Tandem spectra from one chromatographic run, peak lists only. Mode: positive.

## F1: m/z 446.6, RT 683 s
	446.6 | 100
	248.7 | 21
	234.8 | 21
	159.7 | 19
	175.8 | 19
	304.7 | 18
	313.7 | 18
	444.7 | 18
	276.7 | 16
	425.5 | 16

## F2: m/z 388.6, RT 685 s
	388.6 | 100
	199.8 | 28
	188.7 | 23
	100.9 | 23
	386.6 | 22
	202.8 | 22
	134.8 | 20
	388.6 | 20
	248.7 | 19
	192.8 | 19

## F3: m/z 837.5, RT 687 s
	430.2 | 100
	362.3 | 57
	226.6 | 29
	294.5 | 21
	566.0 | 18
	498.1 | 13
	633.9 | 10
	837.4 | 8
	464.3 | 8
	125.8 | 8

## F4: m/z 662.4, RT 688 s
	522.6 | 100
	606.4 | 81
	226.6 | 72
	494.5 | 70
	658.4 | 49
	561.6 | 46
	662.4 | 44
	200.6 | 43
	659.6 | 43
	263.8 | 42

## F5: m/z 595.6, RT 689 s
	595.6 | 100
	311.8 | 51
	310.8 | 47
	312.8 | 41
	226.6 | 26
	592.4 | 25
	574.5 | 23
	336.5 | 22
	206.8 | 22
	595.4 | 21

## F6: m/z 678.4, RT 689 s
	678.4 | 100
	226.6 | 63
	678.4 | 56
	675.4 | 44
	270.5 | 31
	143.8 | 31
	544.7 | 30
	673.5 | 27
	83.6 | 26
	520.7 | 26

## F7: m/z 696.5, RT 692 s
	696.5 | 100
	226.6 | 82
	639.4 | 48
	694.5 | 38
	218.6 | 37
	362.3 | 36
	694.3 | 32
	541.6 | 30
	177.7 | 29
	583.0 | 29

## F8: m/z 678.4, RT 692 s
	678.4 | 100
	226.6 | 73
	541.6 | 52
	678.4 | 51
	519.7 | 46
	675.4 | 46
	606.4 | 38
	356.7 | 35
	662.4 | 35
	152.6 | 32

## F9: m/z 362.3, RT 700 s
	158.7 | 100
	122.8 | 57
	226.6 | 48
	362.6 | 30
	94.8 | 30
	362.5 | 27
	231.5 | 27
	276.7 | 27
	346.6 | 27
	90.8 | 26

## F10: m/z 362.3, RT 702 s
	226.6 | 100
	158.7 | 88
	362.6 | 32
	360.7 | 31
	360.6 | 21
	301.6 | 20
	359.7 | 19
	64.7 | 19
	296.8 | 18
	90.8 | 18

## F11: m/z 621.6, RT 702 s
	226.6 | 100
	621.6 | 56
	618.4 | 49
	216.6 | 46
	310.8 | 43
	619.5 | 43
	337.8 | 41
	312.8 | 39
	621.5 | 34
	550.6 | 31

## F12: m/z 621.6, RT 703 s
	337.8 | 100
	621.6 | 91
	310.8 | 65
	618.6 | 61
	621.4 | 58
	618.5 | 55
	618.6 | 55
	619.4 | 52
	158.7 | 48
	311.8 | 41

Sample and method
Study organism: Bryozoans and Tunicates
Mass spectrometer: maXis
Preparation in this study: Extracted with ethyl acetate and methanol; UPLC-MS/MS on a Bruker maXis qTOF.
Study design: Benthic interaction samples (mostly bryozoans and tunicates) were collected from ARMS plates in Moorea.
Sample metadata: setting: ARMS plates, Moorea, Pacific Ocean; extract: ethyl acetate and methanol; method: UPLC-MS/MS qTOF maXis
Project: Moorea Interactions 2014 UPLC-MS/MS qTOF Maxis
